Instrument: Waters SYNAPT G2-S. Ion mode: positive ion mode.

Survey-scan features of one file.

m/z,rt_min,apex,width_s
161.042,1.85,7.4e2,2
909.217,1.85,8.2e2,4
1021.245,1.85,5.6e2,2
115.020,1.86,7.2e2,3
710.176,1.86,5.0e2,2
133.029,1.86,4.1e2,18
1059.237,1.86,3.7e2,1
252.028,1.86,5.8e2,5
107.015,1.86,5.2e2,1
1058.248,1.86,4.9e2,10
1132.257,1.86,4.8e2,11
1099.269,1.86,4.1e2,12
950.241,1.87,7.5e2,5
427.059,1.87,5.4e2,2
688.163,1.87,4.3e2,6
1131.259,1.87,6.9e2,14
836.202,1.87,5.6e2,2
801.211,1.88,4.5e2,9
1173.277,1.88,4.2e2,3
459.457,1.88,6.1e2,11
427.067,1.88,5.0e2,8
447.115,1.88,4.9e2,6
376.286,1.89,5.9e2,6
984.229,1.89,5.4e2,10
616.470,1.90,7.8e2,8
546.431,1.90,6.7e2,6
602.455,1.90,5.6e2,6
59.061,1.90,5.5e2,7
687.181,1.90,4.4e2,9
764.500,1.90,3.7e2,6
560.445,1.95,8.4e2,6
607.366,1.95,4.9e2,6
143.013,1.95,4.4e2,8
334.329,2.01,6.4e2,5
688.177,2.02,3.9e2,5
910.203,2.03,3.7e2,11
761.172,2.03,6.4e2,2
1171.290,2.03,6.0e2,2
980.220,2.04,7.7e2,2
688.165,2.04,4.4e2,2
